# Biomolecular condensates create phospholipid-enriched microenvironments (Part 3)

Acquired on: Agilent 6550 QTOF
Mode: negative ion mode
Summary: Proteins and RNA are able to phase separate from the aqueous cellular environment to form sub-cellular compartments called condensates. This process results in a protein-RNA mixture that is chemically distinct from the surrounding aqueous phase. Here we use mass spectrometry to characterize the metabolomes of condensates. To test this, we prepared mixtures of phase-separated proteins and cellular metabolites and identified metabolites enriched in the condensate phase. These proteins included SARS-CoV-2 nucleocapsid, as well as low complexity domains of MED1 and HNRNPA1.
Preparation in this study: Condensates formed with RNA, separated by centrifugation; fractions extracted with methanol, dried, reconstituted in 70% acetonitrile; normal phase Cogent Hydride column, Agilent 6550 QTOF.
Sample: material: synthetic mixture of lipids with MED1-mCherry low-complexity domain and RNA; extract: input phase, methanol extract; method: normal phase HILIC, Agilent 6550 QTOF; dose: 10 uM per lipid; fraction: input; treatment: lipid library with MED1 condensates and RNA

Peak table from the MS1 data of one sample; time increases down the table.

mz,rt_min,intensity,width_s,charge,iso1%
468.014,17.18,9.7e3,14,-,-
418.031,17.18,8.2e3,28,-,-
389.164,17.18,7.1e3,12,-,-
453.998,17.20,2.2e4,19,-,-
100.934,17.20,9.4e3,33,-,-
295.184,17.20,6.6e3,21,-,-
508.054,17.20,5.7e3,10,-,-
231.175,17.21,8.4e3,28,-,-
339.181,17.21,7.8e3,34,-,-
270.990,17.21,5.5e3,7,-,-
302.929,17.21,5.0e3,12,-,-
255.124,17.21,4.3e3,14,-,-
116.928,17.23,2.6e4,24,-,-
247.170,17.23,9.4e3,41,-,-
417.072,17.23,8.4e3,13,-,-
327.181,17.23,7.2e3,18,-,-
379.252,17.23,6.4e3,17,-,-
297.170,17.23,6.0e3,24,-,-
279.159,17.23,5.9e3,23,-,-
139.996,17.23,5.2e3,15,-,-
283.118,17.23,5.0e3,15,-,-
127.076,17.24,2.9e4,22,-,-
153.056,17.24,1.5e4,32,-,-
325.168,17.24,1.4e4,24,-,-
227.092,17.24,1.1e4,18,-,-
257.139,17.24,1.0e4,24,-,-
247.941,17.24,8.8e3,37,-,-
34.968,17.24,7.8e3,15,-,-
278.184,17.24,7.2e3,28,-,-
293.891,17.24,7.2e3,18,-,-
281.070,17.24,6.0e3,15,-,-
290.950,17.24,5.0e3,11,-,-
219.488,17.24,4.9e3,11,-,-
235.133,17.24,4.9e3,11,-,-
183.003,17.24,4.5e3,12,-,-
39.004,17.24,4.2e3,13,-,-
414.884,17.24,4.2e3,9,-,-
227.164,17.24,4.1e3,8,-,-
467.140,17.26,3.1e4,17,1,31
156.029,17.26,1.1e4,34,-,-
155.948,17.26,1.1e4,45,-,-
279.196,17.26,8.2e3,37,-,-
311.902,17.26,7.8e3,16,-,-
129.019,17.26,7.8e3,20,-,-
358.994,17.26,5.4e3,17,-,-
253.106,17.26,4.6e3,12,-,-
352.912,17.26,4.6e3,8,-,-
164.986,17.26,4.3e3,10,-,-
281.249,17.26,3.9e3,6,-,-
403.180,17.26,3.8e3,4,-,-
210.932,17.28,2.4e4,16,-,-
233.925,17.28,1.8e4,33,-,-
292.945,17.28,1.7e4,32,-,-
73.029,17.28,1.4e4,22,-,-
561.113,17.28,1.3e4,16,-,-
143.072,17.28,6.9e3,24,-,-
209.934,17.28,6.8e3,13,-,-
294.981,17.28,6.5e3,24,-,-
308.191,17.28,6.5e3,19,-,-
294.889,17.28,6.2e3,14,-,-
233.980,17.28,5.9e3,22,-,-
324.921,17.28,4.6e3,14,-,-
337.050,17.28,4.4e3,5,-,-
238.982,17.28,4.1e3,5,-,-
341.096,17.28,4.1e3,9,-,-
408.992,17.28,3.8e3,5,-,-
243.155,17.28,3.5e3,7,-,-
103.004,17.29,4.1e4,18,-,-
286.912,17.29,2.3e4,14,-,-
115.921,17.29,2.0e4,133,-,-
159.066,17.29,6.7e3,22,-,-
272.884,17.29,5.2e3,10,-,-
376.987,17.29,4.5e3,11,-,-
276.969,17.31,2.8e4,16,1,17
235.953,17.31,2.4e4,18,-,-
359.046,17.31,2.2e4,19,1,25
288.909,17.31,1.1e4,13,-,-
481.155,17.31,1.0e4,18,-,-
186.085,17.31,8.6e3,19,-,-
236.105,17.31,5.4e3,14,-,-
211.097,17.31,5.3e3,17,-,-
209.154,17.31,5.0e3,12,-,-
213.113,17.31,4.8e3,12,-,-
234.979,17.31,4.8e3,16,-,-
308.998,17.31,4.6e3,15,-,-
347.065,17.31,4.3e3,7,-,-
310.902,17.33,3.1e4,30,-,-
497.151,17.33,2.7e4,22,1,36
370.868,17.33,1.4e4,23,1,32
130.945,17.33,1.4e4,126,-,-
255.161,17.33,1.0e4,42,-,-
312.900,17.33,6.2e3,14,-,-
545.116,17.33,6.1e3,11,-,-
224.948,17.33,5.3e3,14,-,-
157.087,17.33,5.2e3,10,-,-
230.989,17.33,4.7e3,11,-,-
430.835,17.33,4.7e3,13,-,-
306.909,17.33,4.5e3,10,-,-
562.114,17.33,4.4e3,8,-,-
281.137,17.33,4.3e3,11,-,-
